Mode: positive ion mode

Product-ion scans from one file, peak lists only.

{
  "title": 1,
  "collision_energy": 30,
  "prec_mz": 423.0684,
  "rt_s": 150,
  "peakList": [[423.066, 1000], [247.037, 668], [226.846, 186], [230.053, 161], [229.050, 114], [247.130, 110], [247.056, 90], [226.852, 66], [406.082, 33]]
}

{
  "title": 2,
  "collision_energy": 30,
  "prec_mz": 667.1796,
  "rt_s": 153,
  "peakList": [[283.075, 1000], [174.091, 799], [186.091, 624], [266.048, 620], [254.048, 526], [203.118, 520], [587.223, 267], [226.843, 56], [160.076, 49], [226.847, 44]]
}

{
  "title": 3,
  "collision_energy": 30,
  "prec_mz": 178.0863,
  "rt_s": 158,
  "peakList": [[178.086, 1000], [133.089, 26], [88.039, 16]]
}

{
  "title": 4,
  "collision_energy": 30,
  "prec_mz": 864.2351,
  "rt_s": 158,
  "peakList": [[203.118, 1000], [767.253, 394], [174.091, 387], [186.091, 328], [226.852, 309], [687.296, 270], [847.209, 224], [226.836, 47]]
}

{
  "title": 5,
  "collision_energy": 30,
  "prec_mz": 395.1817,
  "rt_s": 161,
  "peakList": [[395.181, 1000], [359.161, 689], [377.171, 382], [226.850, 257]]
}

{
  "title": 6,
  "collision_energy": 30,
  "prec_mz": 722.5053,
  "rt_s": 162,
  "peakList": [[226.854, 1000], [722.506, 889], [226.838, 235], [226.840, 194]]
}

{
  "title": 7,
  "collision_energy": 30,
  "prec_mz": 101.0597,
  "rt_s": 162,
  "peakList": [[101.060, 1000], [55.054, 621], [83.049, 282], [59.049, 225], [84.081, 77], [43.018, 32], [56.049, 30], [73.059, 27], [57.053, 21], [84.044, 17]]
}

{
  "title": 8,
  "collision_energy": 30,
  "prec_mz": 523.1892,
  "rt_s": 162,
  "peakList": [[166.072, 1000], [298.115, 380], [226.849, 53], [152.057, 51], [58.067, 47], [270.316, 42], [298.347, 38], [226.853, 32], [167.056, 21], [112.050, 21]]
}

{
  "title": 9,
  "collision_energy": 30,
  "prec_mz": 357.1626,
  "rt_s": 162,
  "peakList": [[166.072, 1000], [60.056, 660], [298.114, 374], [226.849, 118], [357.163, 66]]
}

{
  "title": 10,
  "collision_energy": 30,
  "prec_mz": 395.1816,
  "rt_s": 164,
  "peakList": [[395.181, 1000], [226.852, 596], [359.160, 458], [377.171, 443], [190.086, 128]]
}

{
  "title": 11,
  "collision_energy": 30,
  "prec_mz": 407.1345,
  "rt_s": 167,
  "peakList": [[229.097, 1000], [231.103, 858], [230.101, 678], [407.134, 531], [362.171, 42], [226.854, 39], [231.063, 37], [226.843, 34], [226.849, 32], [100.076, 32]]
}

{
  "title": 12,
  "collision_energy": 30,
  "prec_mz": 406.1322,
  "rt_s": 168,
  "peakList": [[230.100, 1000], [229.097, 516], [406.132, 322], [226.850, 21], [212.090, 21]]
}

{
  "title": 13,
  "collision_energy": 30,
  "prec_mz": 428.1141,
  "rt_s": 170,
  "peakList": [[252.082, 1000], [428.114, 958], [251.079, 510], [230.101, 144], [226.845, 65], [229.097, 64]]
}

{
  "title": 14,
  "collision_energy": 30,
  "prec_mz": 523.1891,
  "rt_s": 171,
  "peakList": [[166.072, 1000], [298.115, 325], [152.057, 74], [270.315, 68], [58.067, 62], [298.346, 60], [226.850, 46], [57.070, 39]]
}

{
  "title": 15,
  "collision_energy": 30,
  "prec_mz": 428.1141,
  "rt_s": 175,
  "peakList": [[252.082, 1000], [428.114, 819], [251.079, 487], [230.101, 114], [229.097, 73], [252.159, 72], [226.849, 66], [226.853, 47], [206.154, 27], [293.109, 27]]
}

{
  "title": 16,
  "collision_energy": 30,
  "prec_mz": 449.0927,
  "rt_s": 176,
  "peakList": [[449.093, 1000], [273.061, 370], [221.003, 107], [104.992, 102], [116.992, 68], [62.982, 58], [226.853, 49]]
}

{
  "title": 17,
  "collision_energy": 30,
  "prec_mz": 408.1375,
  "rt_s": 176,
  "peakList": [[230.101, 1000], [408.137, 456], [229.097, 417], [231.103, 405], [232.106, 403], [226.849, 107], [226.852, 42], [226.845, 29], [212.090, 24], [190.086, 22]]
}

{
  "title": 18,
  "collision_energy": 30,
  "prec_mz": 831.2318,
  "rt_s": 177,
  "peakList": [[427.111, 1000], [251.079, 805], [229.097, 79], [226.853, 50], [226.849, 43]]
}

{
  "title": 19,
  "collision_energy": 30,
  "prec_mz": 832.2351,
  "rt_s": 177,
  "peakList": [[251.079, 1000], [427.111, 876], [428.114, 783], [252.082, 462], [226.856, 117], [229.097, 93], [226.840, 70], [230.100, 53]]
}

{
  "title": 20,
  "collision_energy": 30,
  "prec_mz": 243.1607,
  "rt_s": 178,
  "peakList": [[243.160, 1000], [226.849, 59], [58.065, 41], [215.081, 35], [198.102, 24], [197.071, 23], [84.081, 22], [128.107, 17]]
}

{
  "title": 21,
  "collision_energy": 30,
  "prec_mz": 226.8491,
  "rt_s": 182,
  "peakList": [[84.081, 1000], [167.043, 215], [114.066, 24]]
}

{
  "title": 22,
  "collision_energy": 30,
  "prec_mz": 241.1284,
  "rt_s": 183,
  "peakList": [[58.065, 1000], [196.097, 937], [84.081, 817], [128.107, 665], [226.843, 315]]
}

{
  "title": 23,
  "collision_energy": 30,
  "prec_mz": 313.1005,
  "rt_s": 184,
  "peakList": [[313.101, 1000], [268.264, 165], [100.076, 110], [226.849, 95], [181.059, 83], [122.071, 55]]
}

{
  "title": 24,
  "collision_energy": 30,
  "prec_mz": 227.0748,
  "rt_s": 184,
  "peakList": [[84.081, 1000], [167.043, 149], [227.075, 123], [114.066, 21]]
}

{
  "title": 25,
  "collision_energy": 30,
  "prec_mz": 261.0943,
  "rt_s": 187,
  "peakList": [[261.094, 1000], [226.849, 65], [85.028, 43], [216.102, 28], [158.081, 22]]
}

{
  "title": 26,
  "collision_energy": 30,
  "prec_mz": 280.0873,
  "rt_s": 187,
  "peakList": [[280.088, 1000], [226.853, 31], [226.842, 27], [226.857, 27]]
}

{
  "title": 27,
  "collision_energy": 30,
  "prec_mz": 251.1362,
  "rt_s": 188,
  "peakList": [[251.138, 1000], [226.843, 192], [226.859, 65], [192.063, 65], [57.070, 65]]
}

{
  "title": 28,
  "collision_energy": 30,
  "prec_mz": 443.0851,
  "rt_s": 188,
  "peakList": [[267.053, 1000], [443.085, 636], [226.850, 148], [226.853, 137], [226.845, 127], [267.119, 120], [226.842, 103], [122.924, 97], [226.857, 93], [267.074, 55]]
}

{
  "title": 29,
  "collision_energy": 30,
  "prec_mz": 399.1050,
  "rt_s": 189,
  "peakList": [[399.105, 1000], [226.850, 317], [223.073, 133]]
}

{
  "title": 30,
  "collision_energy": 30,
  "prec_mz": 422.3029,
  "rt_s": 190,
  "peakList": [[422.303, 1000], [246.096, 100], [228.085, 96], [226.850, 64], [226.846, 56], [245.092, 45], [226.841, 39], [227.081, 38], [226.857, 32], [226.862, 13]]
}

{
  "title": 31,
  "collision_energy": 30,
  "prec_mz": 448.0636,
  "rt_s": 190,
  "peakList": [[448.064, 1000], [272.032, 348], [226.854, 175]]
}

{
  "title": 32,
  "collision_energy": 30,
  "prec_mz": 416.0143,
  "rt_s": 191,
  "peakList": [[416.014, 1000], [226.849, 74], [226.856, 59], [226.840, 35]]
}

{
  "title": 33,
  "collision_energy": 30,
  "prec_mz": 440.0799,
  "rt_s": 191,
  "peakList": [[440.080, 1000], [226.856, 51]]
}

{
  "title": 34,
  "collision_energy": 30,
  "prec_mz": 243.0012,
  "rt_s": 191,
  "peakList": [[243.002, 1000], [226.850, 61]]
}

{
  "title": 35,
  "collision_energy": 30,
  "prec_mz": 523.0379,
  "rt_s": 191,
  "peakList": [[439.076, 1000], [58.067, 52], [226.846, 40], [270.315, 38], [298.346, 34], [523.037, 32], [281.009, 20]]
}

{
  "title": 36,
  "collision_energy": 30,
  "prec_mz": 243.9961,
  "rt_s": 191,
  "peakList": [[243.996, 1000], [185.074, 152], [220.998, 112], [226.849, 87], [157.079, 56]]
}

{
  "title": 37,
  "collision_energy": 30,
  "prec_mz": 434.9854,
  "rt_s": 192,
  "peakList": [[434.984, 1000], [226.849, 231]]
}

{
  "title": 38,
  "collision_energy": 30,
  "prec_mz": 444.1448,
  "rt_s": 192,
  "peakList": [[444.145, 1000], [399.123, 125], [226.849, 51], [226.846, 46], [226.855, 37], [276.019, 23], [268.056, 22], [226.838, 17], [207.089, 14], [226.852, 13]]
}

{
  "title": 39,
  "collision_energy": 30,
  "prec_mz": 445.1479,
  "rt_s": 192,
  "peakList": [[445.148, 1000], [400.128, 107], [226.843, 44], [241.998, 39]]
}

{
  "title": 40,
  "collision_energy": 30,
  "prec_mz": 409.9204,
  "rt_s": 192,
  "peakList": [[241.998, 1000], [325.959, 76], [226.857, 46], [226.842, 45], [226.847, 44], [226.840, 30], [364.169, 29], [100.076, 27], [226.860, 27]]
}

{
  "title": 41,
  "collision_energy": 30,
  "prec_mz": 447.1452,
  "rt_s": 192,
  "peakList": [[447.145, 1000], [402.124, 116], [226.854, 94]]
}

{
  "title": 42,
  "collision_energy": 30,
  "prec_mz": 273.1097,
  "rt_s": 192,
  "peakList": [[273.110, 1000], [226.849, 260]]
}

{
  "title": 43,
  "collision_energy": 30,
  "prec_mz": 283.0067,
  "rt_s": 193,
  "peakList": [[253.095, 1000], [283.007, 970], [114.893, 95], [194.021, 80], [89.060, 65], [226.854, 56], [70.065, 34], [112.895, 27], [133.086, 27], [224.031, 26]]
}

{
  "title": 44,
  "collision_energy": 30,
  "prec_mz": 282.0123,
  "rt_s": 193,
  "peakList": [[282.012, 1000], [226.843, 143], [226.859, 65], [150.077, 59]]
}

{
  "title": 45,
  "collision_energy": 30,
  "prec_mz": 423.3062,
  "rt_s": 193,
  "peakList": [[423.306, 1000], [226.846, 400], [226.842, 296], [226.858, 208], [226.863, 90]]
}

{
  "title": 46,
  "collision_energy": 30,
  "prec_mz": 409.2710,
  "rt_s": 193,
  "peakList": [[409.271, 1000], [226.851, 384], [257.045, 154]]
}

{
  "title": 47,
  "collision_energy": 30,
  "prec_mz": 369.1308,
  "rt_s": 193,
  "peakList": [[324.326, 1000], [369.131, 962], [226.844, 249], [60.081, 224]]
}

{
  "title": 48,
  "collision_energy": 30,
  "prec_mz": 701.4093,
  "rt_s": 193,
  "peakList": [[701.410, 1000], [281.009, 62], [77.935, 55], [226.845, 44], [448.931, 33], [226.849, 28], [226.854, 26], [89.060, 15], [226.860, 10], [532.892, 9]]
}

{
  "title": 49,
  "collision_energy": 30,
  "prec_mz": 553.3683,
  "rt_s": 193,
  "peakList": [[553.368, 1000], [226.849, 127], [226.853, 82], [226.839, 20]]
}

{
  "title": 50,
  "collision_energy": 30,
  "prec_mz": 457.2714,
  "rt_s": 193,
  "peakList": [[457.271, 1000], [226.847, 316], [226.859, 193], [226.841, 159]]
}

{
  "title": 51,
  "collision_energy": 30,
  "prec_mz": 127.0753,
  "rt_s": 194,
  "peakList": [[85.065, 1000], [127.072, 670], [81.070, 583], [109.065, 296], [84.081, 161], [67.054, 156], [81.045, 75], [109.076, 73], [79.054, 64], [43.018, 56]]
}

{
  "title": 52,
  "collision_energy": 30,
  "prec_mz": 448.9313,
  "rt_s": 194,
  "peakList": [[281.009, 1000], [226.849, 149], [364.970, 86], [226.852, 51], [226.857, 50], [226.845, 49], [226.855, 47], [226.842, 46], [112.896, 40], [226.860, 22]]
}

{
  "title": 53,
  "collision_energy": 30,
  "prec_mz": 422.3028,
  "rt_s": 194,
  "peakList": [[422.303, 1000], [226.855, 181], [246.095, 101], [228.085, 90], [226.845, 75], [245.092, 70], [227.082, 53]]
}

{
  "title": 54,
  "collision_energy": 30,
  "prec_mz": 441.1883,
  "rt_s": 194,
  "peakList": [[441.188, 1000], [226.844, 305], [226.861, 107]]
}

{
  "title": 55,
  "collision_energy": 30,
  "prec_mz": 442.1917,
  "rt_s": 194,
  "peakList": [[442.192, 1000], [226.860, 285], [226.842, 225]]
}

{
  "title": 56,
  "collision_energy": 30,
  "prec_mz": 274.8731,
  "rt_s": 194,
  "peakList": [[122.924, 1000], [190.912, 136]]
}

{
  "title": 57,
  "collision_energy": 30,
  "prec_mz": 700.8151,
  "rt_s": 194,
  "peakList": [[281.009, 1000], [448.932, 539], [226.849, 235], [532.894, 105], [616.854, 98], [122.924, 82], [364.970, 60], [226.844, 59], [112.896, 48], [617.174, 45]]
}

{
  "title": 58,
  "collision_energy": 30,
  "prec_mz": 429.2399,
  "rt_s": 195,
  "peakList": [[429.240, 1000], [226.854, 600], [226.849, 500], [226.846, 456], [226.841, 288], [226.859, 193], [338.342, 134]]
}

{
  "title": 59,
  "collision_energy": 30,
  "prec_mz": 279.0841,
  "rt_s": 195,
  "peakList": [[279.084, 1000], [226.844, 50], [226.848, 28], [219.057, 27], [149.023, 24], [226.859, 18]]
}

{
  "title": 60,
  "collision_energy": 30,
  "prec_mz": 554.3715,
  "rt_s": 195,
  "peakList": [[554.372, 1000], [226.847, 524], [226.863, 101]]
}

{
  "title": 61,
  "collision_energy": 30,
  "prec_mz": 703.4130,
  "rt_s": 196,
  "peakList": [[703.413, 1000], [226.847, 169], [226.854, 151]]
}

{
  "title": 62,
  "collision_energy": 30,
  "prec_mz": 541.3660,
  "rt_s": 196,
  "peakList": [[541.365, 1000], [226.855, 779], [226.837, 335]]
}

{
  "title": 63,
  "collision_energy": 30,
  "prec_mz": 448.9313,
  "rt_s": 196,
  "peakList": [[281.009, 1000], [226.849, 330], [364.970, 86], [112.896, 57]]
}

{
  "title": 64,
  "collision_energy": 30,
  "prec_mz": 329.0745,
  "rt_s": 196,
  "peakList": [[329.074, 1000], [226.852, 537], [86.909, 382]]
}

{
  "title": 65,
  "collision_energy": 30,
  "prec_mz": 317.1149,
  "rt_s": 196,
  "peakList": [[226.851, 1000], [317.116, 719], [226.855, 711], [226.839, 277], [196.878, 165]]
}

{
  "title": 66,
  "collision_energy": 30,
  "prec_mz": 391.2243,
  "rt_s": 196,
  "peakList": [[226.849, 1000], [391.225, 938], [149.023, 345]]
}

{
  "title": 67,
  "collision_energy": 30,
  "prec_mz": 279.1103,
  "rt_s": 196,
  "peakList": [[279.111, 1000], [226.849, 42], [149.023, 37], [219.057, 37], [226.845, 31]]
}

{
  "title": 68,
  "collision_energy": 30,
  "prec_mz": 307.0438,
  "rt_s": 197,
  "peakList": [[307.044, 1000], [85.028, 181], [175.002, 132], [226.854, 80], [86.032, 69]]
}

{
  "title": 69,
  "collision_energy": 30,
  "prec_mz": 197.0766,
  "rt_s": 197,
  "peakList": [[197.077, 1000], [112.896, 28], [138.074, 19], [137.071, 13]]
}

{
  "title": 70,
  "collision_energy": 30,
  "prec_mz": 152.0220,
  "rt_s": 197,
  "peakList": [[152.022, 1000], [135.030, 39], [110.035, 33], [107.073, 28]]
}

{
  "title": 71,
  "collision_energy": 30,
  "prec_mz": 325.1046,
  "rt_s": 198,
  "peakList": [[325.104, 1000], [226.844, 338], [226.860, 211], [226.857, 191], [226.841, 171]]
}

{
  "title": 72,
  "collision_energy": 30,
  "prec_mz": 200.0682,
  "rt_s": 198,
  "peakList": [[200.068, 1000], [140.995, 541], [182.118, 72], [86.909, 60]]
}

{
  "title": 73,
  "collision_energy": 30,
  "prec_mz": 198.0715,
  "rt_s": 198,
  "peakList": [[136.052, 1000], [198.070, 854], [98.096, 85]]
}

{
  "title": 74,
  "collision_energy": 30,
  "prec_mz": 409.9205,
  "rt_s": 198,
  "peakList": [[241.998, 1000], [325.959, 73], [226.855, 25]]
}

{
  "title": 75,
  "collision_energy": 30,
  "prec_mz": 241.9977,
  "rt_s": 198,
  "peakList": [[241.998, 1000], [58.065, 69], [226.849, 64], [197.100, 44], [226.845, 41], [84.081, 37], [85.084, 31], [129.110, 22], [59.069, 21], [128.107, 18]]
}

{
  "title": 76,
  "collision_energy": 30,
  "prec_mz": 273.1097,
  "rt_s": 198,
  "peakList": [[273.110, 1000], [226.851, 295], [226.844, 189], [255.174, 84], [226.859, 54]]
}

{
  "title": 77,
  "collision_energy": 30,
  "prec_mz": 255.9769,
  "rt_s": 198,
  "peakList": [[255.977, 1000], [124.076, 332], [226.846, 75]]
}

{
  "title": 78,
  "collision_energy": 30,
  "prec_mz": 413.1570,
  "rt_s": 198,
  "peakList": [[413.157, 1000], [226.851, 406], [226.849, 354], [226.858, 103]]
}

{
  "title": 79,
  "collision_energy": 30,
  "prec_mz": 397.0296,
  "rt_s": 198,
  "peakList": [[397.029, 1000], [226.850, 313], [220.998, 161], [270.962, 63]]
}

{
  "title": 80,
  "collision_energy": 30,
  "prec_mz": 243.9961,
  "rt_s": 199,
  "peakList": [[243.996, 1000], [185.074, 405], [226.854, 139], [220.998, 134], [157.080, 101], [60.081, 47]]
}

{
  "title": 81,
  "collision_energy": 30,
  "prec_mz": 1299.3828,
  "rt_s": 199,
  "peakList": [[290.847, 1000], [206.886, 831], [226.851, 589], [226.846, 453], [458.770, 313], [542.731, 281], [962.537, 225], [226.843, 210], [878.577, 184], [794.615, 165]]
}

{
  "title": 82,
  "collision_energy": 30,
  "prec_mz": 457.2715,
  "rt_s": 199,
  "peakList": [[457.271, 1000], [226.845, 259], [226.852, 180]]
}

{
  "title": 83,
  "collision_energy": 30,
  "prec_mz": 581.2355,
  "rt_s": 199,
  "peakList": [[581.236, 1000], [226.849, 174], [226.846, 172], [497.036, 30], [226.860, 25]]
}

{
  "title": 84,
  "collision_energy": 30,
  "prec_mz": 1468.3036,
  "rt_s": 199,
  "peakList": [[290.847, 1000], [206.886, 910], [226.845, 437], [226.850, 412], [226.854, 374], [458.770, 329], [1132.459, 313], [226.856, 294], [1216.420, 291], [1048.497, 251]]
}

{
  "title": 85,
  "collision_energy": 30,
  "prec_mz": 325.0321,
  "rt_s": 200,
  "peakList": [[84.911, 1000], [226.845, 125], [325.032, 97]]
}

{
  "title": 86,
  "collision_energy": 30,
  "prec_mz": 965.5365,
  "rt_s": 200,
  "peakList": [[122.924, 1000], [206.886, 640], [290.847, 596], [226.844, 336], [226.856, 326], [226.853, 291], [226.850, 283], [292.845, 252], [208.884, 215], [124.923, 213]]
}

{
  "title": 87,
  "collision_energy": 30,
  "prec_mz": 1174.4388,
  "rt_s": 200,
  "peakList": [[226.853, 1000], [122.924, 955], [226.855, 873], [290.847, 802], [206.886, 766], [226.857, 613], [226.839, 476], [542.731, 350], [458.770, 260], [292.846, 210]]
}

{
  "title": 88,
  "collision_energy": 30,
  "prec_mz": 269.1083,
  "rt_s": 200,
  "peakList": [[269.109, 1000], [210.053, 256], [226.853, 152], [210.095, 88], [164.090, 71], [226.849, 49], [163.086, 34], [160.076, 32], [137.071, 31], [209.092, 28]]
}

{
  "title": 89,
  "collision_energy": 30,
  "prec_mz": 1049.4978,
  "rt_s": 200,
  "peakList": [[122.924, 1000], [226.846, 859], [226.850, 714], [206.886, 694], [290.847, 655], [226.855, 450], [226.854, 402], [226.843, 340], [292.845, 306], [226.860, 236]]
}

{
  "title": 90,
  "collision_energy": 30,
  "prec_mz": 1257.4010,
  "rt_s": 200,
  "peakList": [[290.847, 1000], [206.886, 999], [226.849, 619], [226.854, 485], [226.843, 464], [542.731, 406], [458.769, 402], [226.859, 239], [1047.497, 159], [1005.518, 146]]
}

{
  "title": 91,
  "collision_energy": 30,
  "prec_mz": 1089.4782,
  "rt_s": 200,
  "peakList": [[122.924, 1000], [290.847, 929], [206.886, 883], [226.855, 374], [458.770, 365], [226.845, 293], [542.731, 277], [292.845, 145], [226.839, 130], [208.884, 102]]
}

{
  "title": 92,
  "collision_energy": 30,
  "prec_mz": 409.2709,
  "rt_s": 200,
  "peakList": [[409.272, 1000], [226.845, 527], [226.853, 226], [226.863, 131]]
}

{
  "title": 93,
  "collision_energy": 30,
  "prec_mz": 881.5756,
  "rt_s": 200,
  "peakList": [[122.924, 1000], [226.844, 783], [226.849, 734], [206.886, 563], [226.857, 444], [290.847, 373], [226.840, 346], [292.846, 259], [226.860, 240], [544.730, 234]]
}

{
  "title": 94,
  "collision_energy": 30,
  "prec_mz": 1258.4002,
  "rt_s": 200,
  "peakList": [[226.849, 1000], [206.886, 789], [290.847, 668], [226.843, 552], [542.730, 300], [226.859, 212], [458.770, 200], [544.730, 140], [292.846, 128], [208.884, 125]]
}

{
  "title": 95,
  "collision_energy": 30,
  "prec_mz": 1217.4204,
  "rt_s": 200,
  "peakList": [[290.847, 1000], [206.886, 875], [226.849, 371], [226.853, 369], [292.845, 349], [226.857, 273], [208.884, 245], [542.731, 239], [226.841, 237], [226.858, 234]]
}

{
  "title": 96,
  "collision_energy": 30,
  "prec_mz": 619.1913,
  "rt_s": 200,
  "peakList": [[619.192, 1000], [114.893, 67], [112.896, 66], [450.739, 55], [122.924, 46], [282.816, 28], [226.842, 20], [290.847, 18], [226.858, 16], [206.886, 16]]
}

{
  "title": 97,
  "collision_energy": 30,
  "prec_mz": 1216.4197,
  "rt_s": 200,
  "peakList": [[290.847, 1000], [206.886, 812], [226.849, 381], [964.536, 330], [880.575, 318], [292.845, 316], [226.855, 291], [226.852, 287], [226.845, 280], [226.842, 232]]
}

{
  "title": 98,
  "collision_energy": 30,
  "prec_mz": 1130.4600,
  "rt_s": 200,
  "peakList": [[290.847, 1000], [122.924, 932], [206.886, 740], [794.615, 363], [878.576, 336], [226.849, 301], [226.853, 270], [226.847, 261], [710.654, 253], [542.731, 247]]
}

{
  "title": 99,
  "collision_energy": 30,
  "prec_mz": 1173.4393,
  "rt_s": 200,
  "peakList": [[122.924, 1000], [206.886, 954], [290.847, 909], [226.849, 452], [226.853, 378], [542.731, 377], [458.770, 351], [226.842, 291], [226.858, 243], [292.845, 136]]
}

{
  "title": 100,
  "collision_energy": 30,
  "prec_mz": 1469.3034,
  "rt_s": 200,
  "peakList": [[290.847, 1000], [206.886, 972], [1132.459, 338], [226.852, 337], [458.770, 309], [1048.497, 288], [1216.421, 272], [292.845, 262], [226.846, 246], [542.731, 218]]
}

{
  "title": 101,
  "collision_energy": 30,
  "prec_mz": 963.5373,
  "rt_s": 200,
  "peakList": [[122.924, 1000], [206.886, 750], [290.847, 629], [226.849, 330], [226.855, 251], [226.844, 250], [542.731, 221], [458.770, 155], [543.734, 119], [226.839, 89]]
}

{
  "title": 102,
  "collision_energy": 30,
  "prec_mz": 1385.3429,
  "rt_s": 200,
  "peakList": [[290.847, 1000], [206.886, 1000], [226.849, 327], [292.845, 323], [226.852, 314], [1048.497, 299], [458.770, 270], [1132.457, 261], [964.535, 246], [542.731, 210]]
}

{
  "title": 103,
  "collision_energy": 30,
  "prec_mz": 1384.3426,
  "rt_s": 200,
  "peakList": [[290.847, 1000], [206.886, 833], [1048.497, 369], [226.851, 356], [226.846, 329], [1132.459, 325], [226.854, 320], [964.536, 299], [458.770, 269], [292.845, 253]]
}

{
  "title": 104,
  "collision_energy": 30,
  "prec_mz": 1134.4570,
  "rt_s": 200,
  "peakList": [[122.924, 1000], [290.847, 667], [206.886, 603], [292.845, 493], [226.852, 340], [226.849, 337], [208.884, 310], [124.923, 275], [226.847, 255], [798.611, 228]]
}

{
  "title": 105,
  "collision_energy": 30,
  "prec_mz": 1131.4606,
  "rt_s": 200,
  "peakList": [[122.924, 1000], [290.847, 801], [206.886, 788], [226.848, 778], [226.853, 547], [226.845, 472], [226.842, 310], [542.731, 279], [226.858, 224], [458.770, 205]]
}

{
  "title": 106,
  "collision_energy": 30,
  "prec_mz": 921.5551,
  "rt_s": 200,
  "peakList": [[122.924, 1000], [290.847, 709], [206.886, 682], [226.854, 291], [226.849, 291], [226.843, 250], [226.846, 231], [458.770, 188], [226.859, 174], [292.846, 137]]
}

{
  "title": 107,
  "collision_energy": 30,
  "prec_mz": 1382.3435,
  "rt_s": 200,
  "peakList": [[290.847, 1000], [206.886, 670], [1046.499, 430], [226.849, 394], [226.846, 386], [962.538, 363], [226.855, 335], [1130.460, 322], [458.770, 320], [226.842, 261]]
}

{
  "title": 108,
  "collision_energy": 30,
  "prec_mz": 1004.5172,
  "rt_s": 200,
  "peakList": [[122.924, 1000], [290.847, 768], [226.849, 687], [206.886, 666], [226.852, 659], [226.855, 649], [226.844, 579], [458.770, 262], [226.862, 228], [226.838, 223]]
}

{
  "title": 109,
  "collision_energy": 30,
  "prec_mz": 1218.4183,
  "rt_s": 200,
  "peakList": [[290.847, 1000], [206.886, 912], [292.845, 760], [226.850, 479], [226.854, 472], [208.884, 400], [966.534, 355], [226.856, 337], [226.843, 336], [882.573, 333]]
}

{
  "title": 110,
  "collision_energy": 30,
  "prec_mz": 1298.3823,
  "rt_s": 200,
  "peakList": [[290.847, 1000], [206.886, 678], [962.537, 449], [226.850, 355], [878.576, 343], [1046.498, 326], [226.845, 315], [226.854, 254], [458.770, 231], [226.842, 222]]
}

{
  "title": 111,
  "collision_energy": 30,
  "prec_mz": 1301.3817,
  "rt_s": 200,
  "peakList": [[290.847, 1000], [206.886, 922], [226.846, 465], [226.853, 440], [226.849, 432], [292.845, 363], [208.884, 228], [542.731, 219], [226.859, 193], [964.536, 189]]
}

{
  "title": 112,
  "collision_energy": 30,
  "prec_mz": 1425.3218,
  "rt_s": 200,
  "peakList": [[226.855, 1000], [226.837, 406], [206.886, 237], [290.847, 205], [226.826, 133], [542.732, 92], [1131.461, 91], [1173.441, 90], [226.813, 74]]
}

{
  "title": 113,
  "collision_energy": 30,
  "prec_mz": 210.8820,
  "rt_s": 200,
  "peakList": [[124.923, 1000], [126.921, 502]]
}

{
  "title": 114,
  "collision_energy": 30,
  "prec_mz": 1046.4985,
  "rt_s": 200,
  "peakList": [[122.924, 1000], [290.847, 815], [206.886, 662], [542.731, 410], [710.654, 326], [794.615, 272], [226.849, 238], [626.693, 200], [226.853, 177], [226.842, 148]]
}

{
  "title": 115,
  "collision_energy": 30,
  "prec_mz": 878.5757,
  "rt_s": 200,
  "peakList": [[122.924, 1000], [206.886, 660], [542.731, 617], [290.847, 500], [458.770, 240], [226.852, 191], [226.849, 176], [626.693, 152], [226.856, 115], [226.842, 102]]
}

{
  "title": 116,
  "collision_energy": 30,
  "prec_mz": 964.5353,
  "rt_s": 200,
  "peakList": [[122.924, 1000], [206.886, 655], [290.847, 560], [544.729, 328], [542.731, 264], [292.845, 258], [226.845, 237], [226.850, 219], [208.884, 203], [226.853, 200]]
}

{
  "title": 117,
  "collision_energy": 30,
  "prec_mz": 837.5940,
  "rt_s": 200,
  "peakList": [[122.924, 1000], [226.849, 852], [226.852, 812], [206.886, 650], [290.847, 610], [458.769, 168], [226.835, 147], [542.731, 119], [292.845, 118], [124.923, 96]]
}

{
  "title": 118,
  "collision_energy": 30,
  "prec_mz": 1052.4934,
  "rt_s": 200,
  "peakList": [[226.843, 1000], [122.924, 786], [226.859, 565], [292.845, 455], [208.884, 453], [206.886, 427], [124.923, 415], [290.847, 343], [226.849, 340], [226.862, 278]]
}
